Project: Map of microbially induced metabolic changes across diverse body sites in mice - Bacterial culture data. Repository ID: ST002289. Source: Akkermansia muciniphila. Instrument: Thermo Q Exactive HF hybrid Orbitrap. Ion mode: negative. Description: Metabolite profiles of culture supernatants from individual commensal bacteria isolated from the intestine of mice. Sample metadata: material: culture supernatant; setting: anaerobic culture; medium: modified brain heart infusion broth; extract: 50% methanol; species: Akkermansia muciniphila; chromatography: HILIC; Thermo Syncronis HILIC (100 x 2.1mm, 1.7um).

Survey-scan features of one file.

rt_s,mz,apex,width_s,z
276,326.134,3.4e5,5,1
276,309.105,2.0e5,5,1
276,241.118,6.1e6,5,1
276,304.114,3.4e5,5,1
276,277.095,1.2e5,5,1
279,197.807,8.4e5,9,1
279,195.810,6.7e5,9,1
280,128.062,2.5e5,2,-
280,370.160,2.0e5,4,1
280,288.875,2.0e5,23,1
280,129.019,2.1e5,4,-
280,165.018,1.5e5,9,1
281,84.009,9.2e5,5,-
281,130.039,3.8e5,9,1
281,471.265,2.1e5,7,1
281,469.228,1.7e5,4,1
281,282.977,1.4e5,8,1
282,91.003,4.2e5,125,1
282,119.975,1.8e5,8,-
282,227.103,1.0e7,5,1
282,61.988,4.1e6,12,-
282,129.038,3.4e6,9,1
282,356.145,2.7e6,5,1
282,455.213,2.5e6,4,1
282,257.077,2.3e6,7,1
282,231.930,7.8e5,12,-
282,126.905,7.4e5,11,-
282,290.098,6.2e5,5,1
282,378.126,4.1e5,5,1
282,312.119,2.5e5,6,1
282,135.970,2.3e5,11,-
282,327.027,2.0e5,7,1
282,213.051,1.6e5,10,1
282,312.080,1.3e5,5,1
282,183.113,1.3e5,5,-
283,128.035,6.3e7,9,1
283,178.017,2.2e5,6,-
283,187.941,1.9e5,11,-
283,268.962,1.8e5,10,-
284,129.032,1.7e5,10,1
284,295.032,1.4e5,9,1
285,308.097,2.0e6,10,1
285,279.058,1.2e6,9,1
285,84.009,1.0e6,14,1
285,227.959,7.1e5,11,-
285,115.003,4.3e5,12,-
285,407.165,1.8e5,7,1
285,277.081,1.8e5,4,1
285,440.038,1.3e5,8,1
285,213.012,3.4e5,15,1
285,316.737,2.0e5,16,-
285,115.920,1.8e5,2,-
285,357.001,1.2e5,7,1
285,333.998,1.2e5,8,1
286,134.047,5.5e6,5,1
286,128.008,2.6e5,3,1
286,105.989,2.3e5,14,-
286,413.140,2.1e5,11,-
286,263.088,1.5e5,4,1
286,196.022,6.0e5,16,-
287,128.062,2.4e5,4,-
287,150.016,1.9e5,16,-
291,242.051,1.3e5,9,-
293,197.807,7.4e5,15,-
293,195.810,6.0e5,15,1
293,199.804,3.6e5,14,-
295,215.066,7.9e5,6,1
296,115.040,4.4e6,9,1
296,171.040,3.5e5,6,1
296,115.920,3.2e5,28,-
297,183.027,1.9e5,9,1
298,188.056,7.3e5,6,1
299,146.045,1.1e6,8,1
300,267.072,2.5e6,6,1
300,312.155,4.3e5,5,1
302,257.077,4.3e5,6,1
303,290.113,3.0e5,4,1
304,298.139,2.5e5,5,1
304,146.923,1.2e5,10,-
306,200.067,2.0e5,6,1
306,170.056,1.2e5,6,1
307,157.871,1.3e5,11,-
309,190.017,1.6e5,5,1
309,275.102,1.8e6,4,1
310,494.260,8.1e5,5,1
312,259.075,3.8e6,4,1
312,327.062,1.7e5,4,1
312,519.157,1.2e5,3,1
313,134.864,1.4e5,29,-
315,157.871,1.9e5,7,-
317,242.077,5.6e5,10,1
317,298.139,2.7e5,4,1
318,173.008,3.2e6,5,1
318,129.019,1.2e6,5,1
318,85.029,5.0e5,5,1
318,111.008,2.8e5,5,1
321,192.928,1.9e5,33,-
324,330.103,7.9e5,81,1
324,112.051,1.9e5,5,1
324,146.923,1.9e5,32,-
325,214.082,4.0e5,5,1
325,184.072,1.8e5,6,1
326,395.192,7.6e5,5,1
326,314.113,9.7e5,4,1
326,399.150,7.0e5,4,1
326,61.988,2.3e5,21,-
326,284.087,2.0e5,5,1
327,199.072,1.1e7,6,1
327,267.059,5.5e5,6,1
327,201.051,4.2e5,6,1
327,235.048,1.2e5,6,1
328,201.821,1.5e5,2,-
329,178.815,1.7e5,7,-
329,278.997,1.6e5,4,1
329,176.817,1.3e5,8,-
329,270.750,1.2e5,7,-
329,80.916,3.6e5,6,-
329,78.919,3.1e5,6,-
329,222.764,1.3e5,4,-
330,243.061,6.1e5,6,1
330,201.821,2.7e5,6,-
330,199.823,1.9e5,7,-
332,277.154,1.4e5,4,1
334,243.170,1.0e6,4,1
334,256.093,3.0e5,5,1
334,214.082,5.4e5,5,1
334,184.072,2.3e5,5,1
334,298.139,1.9e5,4,1
336,342.238,1.2e5,7,1
337,167.020,1.9e5,5,1
337,370.160,5.1e5,3,1
337,372.114,3.1e5,15,1
338,126.935,2.0e5,4,-
338,128.932,1.3e5,3,-
339,87.008,1.4e7,18,1
339,197.006,1.1e6,13,1
339,154.995,7.4e5,29,-
339,88.012,4.6e5,18,-
339,284.124,2.1e5,4,1
340,224.802,2.5e5,38,-
341,263.139,1.7e5,3,1
343,159.869,1.6e5,46,-
344,155.873,1.1e6,46,-
344,181.071,2.5e5,15,1
344,144.967,1.2e5,24,-
345,157.871,5.0e5,29,-
348,229.155,5.1e6,4,1
348,297.142,2.2e5,4,1
348,61.988,1.6e5,3,-
348,339.152,1.5e5,4,1
348,328.223,1.2e5,6,1
348,91.003,4.6e5,38,-
348,157.871,2.5e5,39,-
348,342.165,1.7e5,4,1
348,314.171,1.5e5,4,1
348,459.317,1.3e5,4,1
349,356.181,1.8e5,6,1
350,291.097,5.2e5,4,1
351,416.129,2.6e5,6,1
351,61.988,1.5e5,4,-
351,150.041,4.9e5,4,1
351,370.160,3.9e5,4,1
351,132.867,2.9e5,35,-
351,134.864,1.9e5,35,-
351,134.865,1.2e5,35,-
352,328.150,8.1e5,4,1
352,270.108,1.3e5,5,1
353,241.093,1.4e5,5,1
354,232.938,2.4e5,32,-
356,612.286,1.5e5,4,1
357,192.928,1.2e5,20,-
358,249.134,6.2e5,5,1
360,441.197,2.5e5,4,1
361,326.207,2.2e5,7,1
362,443.176,2.0e5,5,1
362,425.275,1.7e5,5,1
362,277.154,1.7e5,7,1
365,453.197,1.6e6,4,1
365,475.179,2.0e5,4,1
366,227.139,1.2e6,4,1
366,356.145,2.2e5,4,1
367,146.938,9.7e5,28,1
367,102.948,1.8e5,28,-
371,168.066,6.3e5,16,1
371,190.928,1.5e6,45,-
371,215.139,4.7e5,4,1
371,306.156,1.2e5,4,1
372,185.045,3.2e5,6,1
373,282.083,4.0e5,5,1
373,157.871,2.9e5,18,-
373,185.056,2.0e5,5,1
373,350.070,1.2e5,5,1
373,261.126,2.4e5,4,1
373,328.150,2.0e5,4,1
374,258.914,3.2e5,32,-
375,113.007,1.4e5,6,-
375,157.011,1.4e5,32,-
376,112.963,1.2e5,5,-
379,178.880,8.5e5,33,-
379,180.878,3.9e5,33,-
379,249.807,2.1e5,27,-
380,112.963,1.9e5,4,-
381,113.007,1.5e5,4,-
382,233.103,1.4e6,6,1
383,112.985,3.1e7,25,1
383,180.972,3.8e6,23,-
383,113.988,6.6e5,24,-
383,354.007,2.3e5,7,1
384,316.946,4.7e6,17,1
384,384.933,2.5e6,16,1
384,452.921,1.8e6,12,1
384,520.908,1.0e6,11,1
384,394.889,5.3e5,24,1
384,672.856,2.3e5,12,1
384,489.269,1.7e5,6,1
384,724.869,1.2e5,7,1
384,248.959,6.4e6,21,1
384,332.920,1.1e6,23,1
384,400.907,8.6e5,21,-
384,468.894,8.0e5,20,1
384,588.895,6.3e5,9,1
384,536.882,5.8e5,18,1
384,604.869,4.2e5,16,-
384,656.882,2.3e5,10,1
385,326.902,3.5e5,27,1
385,113.008,2.0e5,3,-
385,552.856,1.6e5,20,-
385,462.876,1.4e5,24,1
385,181.976,1.2e5,22,-
386,247.808,5.1e5,27,-
386,112.963,2.0e5,6,-
387,113.007,1.6e5,2,-
389,113.007,1.8e5,3,1
390,264.933,9.6e5,23,-
390,113.008,1.4e5,4,1
391,112.963,1.6e5,5,-
391,113.008,1.4e5,5,-
392,229.082,3.0e5,5,1
392,297.069,1.2e5,6,1
392,196.946,2.4e5,25,-
392,484.868,2.1e5,19,1
392,416.881,1.9e5,20,-
392,348.894,1.9e5,21,-
392,113.007,1.7e5,3,-
393,225.060,3.2e5,8,1
393,112.963,1.7e5,6,-
396,213.123,1.6e5,5,1
397,128.959,1.4e6,31,-
397,398.090,1.8e5,30,1
397,113.007,1.5e5,4,-
397,155.873,7.7e5,13,-
397,157.871,3.3e5,13,-
397,157.870,2.3e5,12,-
399,238.930,4.4e5,3,-
399,57.975,3.9e5,3,-
399,134.865,2.9e5,9,-
399,296.889,2.5e5,2,-
399,126.880,2.4e5,4,-
399,306.918,2.4e5,3,-
399,298.886,1.5e5,2,-
399,240.928,1.2e5,3,-
399,118.930,2.3e5,17,-
399,261.123,1.4e5,6,1
400,255.821,1.2e6,4,-
400,193.815,2.9e5,5,-
401,195.810,4.5e6,7,1
401,208.844,6.5e5,10,-
401,212.838,3.9e5,10,-
401,163.839,2.6e5,4,-
401,324.761,1.9e5,9,-
401,386.713,1.4e5,10,-
401,340.735,1.3e5,8,-
401,400.690,1.3e5,9,-
401,300.747,1.2e5,8,-
402,92.928,1.7e7,11,-
402,94.925,1.1e7,11,-
402,197.807,5.7e6,7,1
402,96.922,1.9e6,11,-
402,152.883,1.5e6,10,-
402,210.841,8.1e5,10,-
402,284.773,6.5e5,10,-
402,201.801,5.6e5,7,1
402,154.880,5.0e5,10,-
402,286.770,4.2e5,9,-
402,282.776,4.1e5,9,-
402,326.758,3.8e5,9,-
402,328.755,3.0e5,10,-
402,272.794,2.8e5,10,-
402,342.732,2.4e5,9,-
402,226.815,2.3e5,9,-
402,166.860,2.2e5,8,-
402,344.729,2.1e5,8,-
402,224.818,1.8e5,8,-
402,402.687,1.2e5,9,-
402,268.800,1.5e6,10,-
402,108.901,1.1e6,10,-
402,270.797,9.4e5,10,-
402,132.867,6.9e5,9,-
402,168.857,2.4e5,8,-
402,136.862,1.8e5,9,-
403,160.841,1.6e7,8,-
403,162.838,1.5e7,8,1
403,150.886,1.5e6,10,-
403,158.846,1.0e6,8,-
403,266.803,9.4e5,10,-
403,110.899,7.7e5,10,-
403,166.832,5.1e5,8,-
403,134.864,4.1e5,9,-
403,161.842,3.5e5,8,-
403,205.839,2.5e5,8,-
403,207.836,2.2e5,8,-
403,330.752,1.4e5,9,-
403,320.074,3.1e5,15,1
403,215.032,2.2e5,8,1
403,384.716,1.5e5,10,-
404,112.896,1.3e5,8,-
404,499.202,1.3e5,4,1
405,164.071,1.4e6,5,1
405,232.058,2.7e5,6,1
405,92.944,1.2e5,9,-
406,229.118,1.3e5,5,1
406,269.080,5.3e5,5,1
406,233.103,5.2e5,6,1
408,201.124,4.4e5,6,1
408,278.828,2.5e5,14,-
408,218.873,2.1e5,15,-
409,257.077,7.3e5,5,1
409,220.870,2.3e5,15,-
409,276.831,2.0e5,14,-
409,280.825,1.2e5,11,-
410,102.956,4.5e6,19,-
410,104.953,1.6e6,19,-
410,160.915,1.7e5,16,-
410,170.870,2.5e5,16,-
410,255.959,1.4e5,3,-
411,130.087,2.2e6,11,1
411,286.860,2.3e5,8,-
411,288.857,2.1e5,8,-
411,383.228,7.6e5,4,1
411,228.902,3.2e5,10,-
412,198.074,4.9e5,10,1
412,180.899,2.1e5,19,-
412,230.899,1.9e5,10,-
412,225.061,1.3e5,9,-
412,459.226,1.2e5,10,1
413,170.943,3.9e5,12,-
413,296.889,3.1e5,8,1
413,155.009,1.2e5,3,-
413,238.930,7.0e5,9,1
413,126.904,3.7e5,39,-
413,168.066,3.7e5,21,1
414,306.918,4.7e5,8,1
414,528.280,3.6e5,9,1
414,57.975,1.8e5,38,-
414,322.891,1.3e5,8,-
415,374.905,1.9e5,8,1
417,276.016,1.5e5,11,-
418,248.959,2.4e6,17,1
418,180.972,1.7e6,21,1
418,316.946,1.3e6,16,1
418,332.920,3.4e5,17,1
419,112.985,1.8e7,29,1
419,384.934,5.8e5,13,1
419,201.124,4.6e5,35,-
419,264.933,3.7e5,21,1
419,452.921,2.7e5,13,1
419,400.907,2.2e5,13,1
419,468.894,1.5e5,13,1
419,520.908,1.3e5,11,1
419,124.007,5.2e5,5,1
419,191.994,1.4e5,5,-
421,114.989,1.5e5,26,-
421,407.043,2.4e5,5,1
421,475.030,1.3e5,5,1
422,271.069,1.4e6,5,1
422,203.082,9.4e5,5,1
422,339.056,6.9e5,5,1
422,210.087,1.3e5,7,1
423,287.043,1.7e5,5,1
423,355.030,1.4e5,5,1
425,326.902,1.4e5,25,1
425,91.003,4.9e5,70,-
425,207.088,3.0e5,7,1
427,284.017,4.2e5,5,1
427,352.004,2.1e5,5,1
427,258.914,1.8e5,29,1
427,148.043,1.9e6,6,1
427,216.030,1.8e6,6,1
427,252.145,6.2e5,5,1
427,298.151,2.0e5,5,1
434,155.873,6.6e5,15,-
434,398.090,2.6e5,48,-
434,157.871,2.6e5,21,1
434,178.880,2.4e5,13,1
434,157.871,1.9e5,16,1
434,247.808,1.6e5,13,-
434,190.928,8.2e5,42,1
435,215.066,8.3e5,7,1
435,283.053,2.0e5,6,1
437,331.106,1.3e5,7,-
